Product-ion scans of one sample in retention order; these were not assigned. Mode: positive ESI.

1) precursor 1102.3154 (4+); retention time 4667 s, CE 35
624.9022; 16
1029.6428; 16
1041.9156; 41
1049.8170; 30
1067.3627; 23
1070.3098; 48
1072.3934; 30
1084.7573; 78
1085.4408; 88
1088.1737; 83
1094.7031; 31
1155.9341; 15
1177.8345; 26
1179.1873; 20
1235.0129; 46
1252.6543; 75
1278.9098; 42
1305.9312; 33
1319.2307; 89
1323.7694; 80
1358.2000; 63
1377.6425; 18
1415.1018; 81
1580.9724; 100
1581.7856; 33
1726.9159; 52
1853.3679; 77
1991.1625; 57

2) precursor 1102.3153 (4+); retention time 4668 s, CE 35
601.5712; 17
774.5189; 21
895.9418; 19
926.7036; 32
972.6599; 33
1022.6598; 17
1059.6913; 18
1065.7249; 70
1069.6373; 57
1071.8323; 43
1090.5786; 26
1094.0684; 17
1119.7745; 23
1200.8883; 100
1226.7673; 77
1277.8301; 20
1325.2318; 24
1327.8405; 45
1331.1808; 18
1344.9093; 19
1358.8784; 60
1364.7368; 64
1377.5616; 53
1419.6080; 18
1426.6595; 33
1491.8903; 22
1597.7069; 18
1991.7655; 23

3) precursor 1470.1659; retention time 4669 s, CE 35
451.4911; 18
513.4172; 17
953.7695; 5
1305.3778; 24
1404.4106; 30
1412.1846; 30
1448.0505; 26
1451.3524; 100

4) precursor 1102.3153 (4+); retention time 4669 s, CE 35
842.7738; 11
1001.5851; 9
1033.3271; 21
1065.1362; 8
1070.1377; 100
1076.6962; 9
1152.8767; 7
1157.7080; 14
1160.7273; 10
1178.7264; 16
1187.5820; 10
1313.2174; 23
1325.4803; 17
1351.2153; 7
1357.5614; 14
1363.2577; 10
1377.1110; 44
1377.9921; 14
1379.7177; 10
1405.8190; 8
1414.6896; 12
1426.2968; 24
1523.0325; 11
1630.3719; 10
1719.1439; 7
1722.6010; 9
1809.7415; 11
1992.4982; 14

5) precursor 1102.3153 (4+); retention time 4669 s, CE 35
465.3705; 19
471.1905; 27
671.8168; 36
674.3895; 17
762.6871; 62
775.3229; 71
848.7279; 32
929.9377; 31
956.0631; 35
989.8853; 29
1002.7603; 32
1027.4984; 17
1058.6311; 17
1078.6721; 93
1084.6392; 100
1085.8954; 9
1257.1064; 11

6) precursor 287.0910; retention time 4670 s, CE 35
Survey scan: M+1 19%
202.1620; 7
202.9887; 100

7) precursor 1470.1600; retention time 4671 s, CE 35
936.5255; 28
1045.3041; 43
1374.0283; 77
1448.9879; 69
1452.7312; 10
1453.3317; 59
1455.5924; 100

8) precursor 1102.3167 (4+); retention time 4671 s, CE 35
1028.9714; 11
1033.3447; 13
1037.5044; 9
1038.5449; 11
1065.5018; 25
1066.1094; 25
1069.9783; 88
1070.8789; 33
1081.1471; 12
1151.5679; 20
1179.0341; 9
1235.5532; 11
1244.7684; 13
1249.2736; 9
1268.1602; 32
1269.1649; 11
1328.2999; 13
1348.5306; 16
1357.9475; 17
1376.9565; 100
1377.9432; 12
1405.6011; 20
1414.5035; 32
1426.2252; 43
1500.0563; 17
1594.1824; 20
1735.7198; 28
1809.1166; 9

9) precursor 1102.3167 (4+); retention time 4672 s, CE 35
340.3051; 59
534.2932; 12
598.4923; 29
661.3038; 49
664.3483; 46
707.5587; 60
735.1709; 55
931.5580; 100
939.4595; 55
981.8539; 78
995.9553; 58
1026.8793; 46
1057.3260; 69
1066.3972; 33
1084.6399; 81
1504.1865; 46

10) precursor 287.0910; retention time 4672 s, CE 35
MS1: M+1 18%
202.1796; 7
202.9998; 100

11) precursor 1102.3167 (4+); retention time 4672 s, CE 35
1032.9945; 8
1033.6250; 13
1065.5291; 57
1066.3704; 8
1070.0898; 100
1071.0959; 10
1152.0399; 17
1179.0193; 13
1201.0521; 22
1206.5173; 8
1230.3165; 9
1236.0432; 13
1269.1438; 10
1313.0250; 13
1328.2600; 16
1357.3773; 9
1371.2704; 23
1377.2809; 67
1378.2079; 12
1415.0922; 11
1426.4962; 33
1537.4478; 9
1585.0958; 12
1593.4061; 8
1629.4423; 12
1679.4415; 14
1736.0490; 21
1853.4812; 10

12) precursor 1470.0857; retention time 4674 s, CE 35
732.5426; 37
1152.9149; 34
1424.3280; 100
1443.5768; 26
1454.2697; 53

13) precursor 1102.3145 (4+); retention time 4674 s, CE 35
991.5675; 11
1029.1189; 13
1030.2715; 12
1032.8311; 15
1065.4218; 50
1066.0393; 21
1069.9316; 100
1151.5389; 18
1229.7566; 12
1235.6221; 15
1268.8447; 20
1312.9468; 22
1319.3356; 11
1327.9301; 17
1358.1135; 15
1371.5568; 33
1377.0983; 65
1406.5135; 12
1414.6232; 17
1415.2407; 12
1426.0101; 43
1499.8580; 19
1537.6256; 20
1593.7622; 12
1679.0031; 17
1735.3563; 14
1809.6278; 13
1852.9124; 15

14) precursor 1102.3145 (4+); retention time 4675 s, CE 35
574.3033; 36
619.7297; 55
665.3175; 49
704.0348; 59
728.8184; 33
773.5971; 79
939.6790; 100
1045.1318; 76
1083.5902; 47
1453.4957; 83
1505.9485; 17
1688.9694; 37

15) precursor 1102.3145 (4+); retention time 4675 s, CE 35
1029.1060; 55
1033.3627; 19
1059.6589; 14
1060.9614; 12
1065.7152; 92
1069.8574; 100
1070.5720; 62
1085.6677; 15
1113.6584; 14
1152.1833; 15
1157.7710; 27
1178.6841; 21
1229.8694; 25
1236.0444; 17
1268.5920; 16
1269.3627; 13
1301.5427; 18
1312.6984; 30
1313.5504; 18
1328.6971; 31
1358.3948; 17
1371.6361; 21
1377.4082; 77
1414.7079; 31
1415.6500; 15
1426.3412; 56
1736.0985; 18
1810.0907; 28

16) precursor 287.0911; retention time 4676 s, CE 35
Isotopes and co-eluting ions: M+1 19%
202.0317; 4
203.0053; 100

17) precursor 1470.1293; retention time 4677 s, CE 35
446.7075; 26
528.3500; 35
850.1670; 54
1149.5663; 17
1210.3470; 100
1212.9669; 13
1242.9270; 70
1338.1952; 93
1399.4337; 19
1442.0155; 45
1455.5745; 60

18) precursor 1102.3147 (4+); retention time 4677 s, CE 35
1033.2234; 11
1061.2493; 14
1065.6885; 57
1066.5880; 9
1070.1333; 100
1152.0560; 9
1177.9216; 21
1178.7749; 13
1206.8900; 12
1235.8118; 11
1300.9031; 10
1302.1176; 10
1312.5706; 15
1328.4611; 12
1368.1014; 9
1371.3402; 10
1377.2046; 72
1394.1149; 9
1415.1388; 17
1426.2091; 26
1426.8473; 12
1487.9521; 8
1538.0656; 10
1736.2706; 13
1809.2150; 10
1810.2799; 9
1829.0509; 8
1992.3292; 10

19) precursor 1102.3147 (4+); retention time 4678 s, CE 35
1028.7725; 13
1029.4812; 14
1033.4543; 17
1061.6770; 9
1065.2437; 16
1065.9111; 37
1069.6970; 9
1070.3254; 100
1071.0267; 14
1151.8090; 11
1178.0735; 11
1179.1252; 22
1200.6633; 11
1245.3469; 11
1269.3589; 17
1307.2429; 12
1328.5026; 15
1351.4768; 9
1358.1920; 16
1371.7416; 13
1377.6079; 81
1420.6875; 11
1421.3221; 9
1426.6300; 42
1595.0719; 14
1679.8107; 13
1735.9786; 16
1736.9333; 11

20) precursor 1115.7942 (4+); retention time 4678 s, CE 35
938.2760; 10
953.3340; 11
968.3959; 11
1028.6290; 22
1031.4260; 15
1044.4165; 8
1058.2070; 11
1059.8564; 11
1061.5292; 8
1071.6455; 25
1074.3463; 10
1075.7954; 8
1078.5583; 32
1079.2822; 16
1091.9122; 9
1095.8994; 31
1159.7144; 39
1253.8903; 7
1260.3895; 8
1303.7749; 27
1326.9025; 18
1330.1666; 100
1330.9340; 17
1336.5258; 15
1368.1115; 23
1391.0509; 26
1397.0817; 23
1467.3192; 8

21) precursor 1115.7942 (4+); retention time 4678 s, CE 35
1006.8248; 7
1009.3594; 6
1022.7258; 13
1057.6089; 9
1067.3821; 9
1068.0386; 10
1071.7802; 13
1075.9305; 17
1078.8873; 6
1080.5962; 9
1096.1661; 9
1098.4877; 20
1100.5182; 21
1102.8695; 19
1211.5815; 12
1218.2581; 9
1242.9775; 13
1247.1986; 7
1254.1365; 7
1315.7000; 7
1324.7834; 39
1330.0035; 74
1330.7208; 100
1368.8508; 6
1392.3503; 7
1394.4225; 13
1438.8354; 8
1700.2448; 7

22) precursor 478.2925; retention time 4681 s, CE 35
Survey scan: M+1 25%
337.3253; 100

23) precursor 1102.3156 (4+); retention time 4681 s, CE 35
1029.3589; 17
1033.5944; 28
1061.6492; 19
1065.7471; 31
1067.6503; 14
1070.1550; 100
1114.4937; 9
1178.3967; 11
1179.0449; 10
1220.1211; 9
1229.9210; 11
1235.8962; 13
1268.9142; 21
1269.5187; 10
1312.8429; 16
1322.9803; 10
1328.8859; 10
1371.6232; 31
1377.6770; 93
1414.7014; 16
1426.5316; 31
1488.3315; 10
1581.7745; 12
1680.1202; 22
1736.0980; 26
1737.0045; 14
1820.9025; 10
1829.8499; 10

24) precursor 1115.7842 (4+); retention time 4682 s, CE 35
455.1217; 21
795.5498; 20
806.2686; 22
878.7119; 20
953.6853; 32
958.3699; 39
991.1506; 28
1023.1921; 32
1028.0468; 33
1030.1973; 28
1034.0245; 29
1058.1360; 23
1071.3662; 38
1081.3860; 21
1093.7384; 21
1095.9590; 25
1098.2773; 71
1103.2361; 23
1187.6147; 20
1239.3970; 30
1277.5238; 28
1324.5856; 95
1330.2496; 100
1353.2347; 45
1368.6348; 70
1391.8776; 43
1397.2336; 33
1397.9078; 63

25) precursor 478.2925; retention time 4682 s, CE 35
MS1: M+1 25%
337.3225; 100
338.3126; 59
460.2814; 5

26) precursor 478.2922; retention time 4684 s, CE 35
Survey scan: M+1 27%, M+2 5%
337.3220; 100

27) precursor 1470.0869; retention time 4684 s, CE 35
1033.0621; 100

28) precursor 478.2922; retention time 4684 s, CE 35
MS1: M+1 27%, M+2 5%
337.2999; 100
338.3990; 45

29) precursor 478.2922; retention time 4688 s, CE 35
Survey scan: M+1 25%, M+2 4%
337.3096; 100

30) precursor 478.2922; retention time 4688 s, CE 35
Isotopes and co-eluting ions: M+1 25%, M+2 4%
337.3466; 100
338.3025; 59
460.1874; 5

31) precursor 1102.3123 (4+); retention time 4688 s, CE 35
931.5865; 22
955.3809; 42
966.1392; 77
1038.0658; 52
1041.7950; 37
1057.0134; 99
1058.0425; 41
1084.5870; 100
1642.6271; 11
1726.1204; 18

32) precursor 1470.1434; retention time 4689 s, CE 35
884.4500; 58
1356.1052; 82
1373.9373; 100

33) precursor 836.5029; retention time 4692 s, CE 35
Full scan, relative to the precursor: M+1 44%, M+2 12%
261.9773; 22
282.9539; 21
359.3930; 17
435.1195; 29
442.0261; 16
478.4508; 45
480.1883; 28
541.4745; 60
545.5894; 15
571.4623; 20
588.3928; 21
589.4440; 20
619.5441; 20
646.2960; 21
652.5409; 42
674.2879; 54
677.6749; 44
696.3821; 19
745.5884; 42
750.4253; 40
759.0637; 38
775.8494; 82
776.6265; 16
784.3233; 18
790.4692; 25
808.0795; 27
817.9512; 91
818.5876; 100

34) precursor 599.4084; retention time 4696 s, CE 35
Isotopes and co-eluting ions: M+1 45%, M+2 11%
203.1733; 10
207.0254; 7
209.0833; 5
211.0564; 7
221.0868; 100
237.2369; 4
247.1173; 14
287.3090; 5
299.1929; 15
327.2478; 5
365.2883; 10
373.4095; 5
391.3724; 33
419.4631; 14
427.3649; 25
441.3951; 6
507.4811; 43
525.5093; 6
543.4387; 6
563.5071; 7
581.5658; 42

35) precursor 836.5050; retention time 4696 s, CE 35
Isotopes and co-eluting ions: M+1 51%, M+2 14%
287.2664; 23
303.3755; 9
366.2602; 10
413.4567; 16
464.4469; 10
476.0649; 11
477.5112; 36
540.6661; 20
547.8106; 22
587.6173; 16
595.5385; 17
627.1992; 14
640.4526; 22
662.4493; 15
677.5864; 12
695.4701; 10
704.3925; 13
748.2195; 17
749.3153; 12
761.5079; 11
777.9744; 10
789.3308; 18
790.2419; 9
793.6331; 9
799.4178; 35
805.3780; 42
817.9461; 100
818.7800; 29

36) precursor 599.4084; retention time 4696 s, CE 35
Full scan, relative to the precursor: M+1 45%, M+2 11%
181.1080; 5
203.1867; 14
207.1565; 5
209.1638; 5
211.1088; 5
221.1076; 100
222.1904; 12
247.3136; 10
287.3349; 9
299.2267; 14
313.3071; 5
365.2921; 8
373.2535; 5
391.2646; 36
392.2922; 7
419.2718; 13
427.4029; 15
428.3411; 4
441.4996; 7
453.4882; 7
507.3807; 33
508.4340; 14
543.3925; 7
563.5610; 8
564.5941; 4
581.4922; 41
582.5422; 19

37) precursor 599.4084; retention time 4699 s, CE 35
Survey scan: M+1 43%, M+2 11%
183.1697; 5
203.2117; 15
207.1107; 5
209.0709; 5
221.0609; 100
223.2042; 4
235.2546; 5
247.2174; 12
281.2354; 5
299.2588; 14
301.2165; 4
325.2878; 4
327.3233; 4
365.2833; 6
373.3576; 8
383.3892; 6
391.2854; 30
419.3989; 10
427.4083; 22
441.3896; 9
507.3339; 30
543.5251; 6
563.5480; 8
581.5030; 32

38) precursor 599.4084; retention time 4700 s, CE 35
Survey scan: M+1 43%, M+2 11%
181.1183; 5
203.2128; 10
207.1155; 5
209.1679; 5
211.2609; 4
221.1151; 100
222.1162; 13
247.1116; 13
287.2964; 7
299.2149; 14
359.3592; 4
365.3572; 9
373.3878; 6
391.3984; 31
392.4247; 8
419.3802; 15
427.4695; 16
428.5196; 4
441.4794; 5
453.3557; 6
507.4003; 37
508.4804; 9
525.4607; 6
543.4123; 5
563.4696; 9
581.4960; 38
582.5491; 19

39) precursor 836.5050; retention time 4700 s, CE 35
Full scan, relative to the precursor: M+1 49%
331.3229; 19
395.2734; 11
431.6575; 20
456.3784; 17
466.8824; 18
491.4703; 38
523.5129; 30
524.2862; 47
538.8447; 16
600.2133; 40
626.9124; 35
636.4901; 29
657.5283; 8
671.9837; 48
688.3488; 63
692.5678; 100
703.6010; 34
730.6021; 62
769.7108; 21
776.6789; 22
790.3132; 41
792.8043; 25
805.8873; 35
809.2552; 49
815.0012; 44
817.8898; 79
818.5013; 70
819.8312; 24

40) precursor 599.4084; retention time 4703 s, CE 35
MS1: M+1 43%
183.1921; 6
203.1708; 11
207.2379; 6
209.1526; 7
211.1038; 7
221.1489; 100
247.1844; 12
263.2124; 4
281.1942; 9
287.3530; 6
299.2811; 13
327.3331; 5
347.3127; 5
365.3059; 9
373.3090; 4
387.3984; 4
391.3964; 35
401.0777; 4
419.3320; 11
427.3593; 27
441.4845; 5
453.3120; 6
507.3731; 34
525.3191; 5
543.4535; 5
563.4655; 7
581.5228; 41

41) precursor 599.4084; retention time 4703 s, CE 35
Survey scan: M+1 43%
181.0529; 5
203.0743; 11
207.1410; 7
211.1534; 8
221.0677; 100
222.2213; 11
247.1892; 9
287.2621; 5
299.2075; 12
365.3215; 6
373.4070; 6
391.2399; 37
392.3668; 6
419.3506; 11
427.4685; 16
507.3646; 37
508.4848; 8
543.2985; 4
563.4918; 6
581.5228; 39
582.5241; 12

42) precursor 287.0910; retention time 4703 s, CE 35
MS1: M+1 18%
201.0073; 5
202.1151; 7
203.0196; 100

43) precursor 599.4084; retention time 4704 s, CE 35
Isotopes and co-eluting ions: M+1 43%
203.1651; 17
204.1986; 8
221.1179; 100
222.1116; 61
223.1024; 9
247.2775; 8
248.1777; 9
287.2585; 7
299.1321; 11
300.2922; 15
365.3763; 8
366.3682; 9
391.3438; 19
392.3218; 45
393.2435; 7
419.1744; 7
420.4229; 17
427.2766; 7
428.3918; 21
454.4557; 7
507.5085; 15
508.4377; 54
509.4548; 9
526.2827; 7
544.1442; 7
564.5339; 13
582.4951; 72
583.4866; 10

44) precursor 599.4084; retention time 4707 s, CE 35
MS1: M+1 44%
183.1112; 9
203.0750; 12
204.1348; 10
207.1484; 7
209.1095; 8
210.1905; 7
211.1928; 8
221.0850; 100
222.1355; 71
247.1937; 11
248.2525; 12
299.2715; 14
300.2924; 19
301.2673; 8
366.3259; 12
374.3904; 7
391.3760; 21
392.2932; 41
393.2890; 13
420.3071; 22
428.4966; 21
454.3268; 8
507.7463; 28
508.4401; 45
509.4244; 7
564.4041; 16
582.4460; 75
583.5912; 20

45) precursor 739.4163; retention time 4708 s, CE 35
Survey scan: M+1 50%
289.1741; 19
352.1666; 24
363.2139; 15
381.1011; 42
395.2267; 47
413.2728; 14
417.2048; 15
437.3014; 24
523.9175; 21
552.1811; 15
574.1959; 20
607.3005; 16
608.4793; 20
632.8199; 28
634.7910; 20
641.4495; 21
650.8246; 17
655.3774; 14
665.2621; 20
672.9374; 14
681.8965; 31
687.5004; 43
693.7260; 24
695.4736; 19
696.6197; 24
720.9488; 100
721.6113; 41
730.2796; 18

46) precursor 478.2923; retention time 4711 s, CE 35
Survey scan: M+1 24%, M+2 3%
337.3175; 100

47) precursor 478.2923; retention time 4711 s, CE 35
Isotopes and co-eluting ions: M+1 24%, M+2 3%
337.3147; 100
338.3267; 61
460.2520; 6

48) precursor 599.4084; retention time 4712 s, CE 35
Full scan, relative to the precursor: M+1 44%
203.2162; 9
207.1297; 8
209.0869; 8
211.1906; 7
221.0996; 100
222.0737; 66
247.2212; 7
287.3185; 7
299.2977; 12
300.3137; 12
335.3158; 6
365.3160; 6
366.2702; 14
391.2924; 21
392.3031; 34
419.4437; 9
420.4451; 15
427.6646; 7
428.3613; 17
442.4088; 8
507.4202; 15
508.3998; 50
509.5060; 12
526.3438; 7
544.4798; 8
564.5168; 10
582.4737; 70
583.5735; 16

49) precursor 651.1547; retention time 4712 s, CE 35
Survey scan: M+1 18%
271.1022; 100
433.1832; 5
519.2074; 67
565.1865; 7

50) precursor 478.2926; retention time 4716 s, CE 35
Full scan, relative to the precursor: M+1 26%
337.3216; 100
460.2132; 5

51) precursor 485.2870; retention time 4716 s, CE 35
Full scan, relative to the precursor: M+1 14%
251.1000; 22
261.2314; 18
265.0758; 19
291.1994; 26
335.1741; 25
355.1950; 31
369.7019; 21
396.9295; 21
401.3829; 18
402.9770; 23
411.0361; 27
412.9135; 32
413.7291; 21
425.2421; 37
428.2929; 20
432.1441; 26
439.2759; 35
440.2673; 19
441.0396; 31
444.1499; 21
448.4065; 25
449.3845; 49
454.7015; 26
457.3822; 27
466.9254; 100
467.6736; 44
472.8165; 19
475.7678; 27

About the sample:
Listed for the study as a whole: Petroselinum crispum, blank sample
Mass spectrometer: LTQ-FT (Thermo Fisher Scientific)
Sample: tissue: shoot; organism: Petroselinum crispum; treatment: cultivation shelf grown, 34S labeled
Project: LC-MS analysis of parsley
Accession: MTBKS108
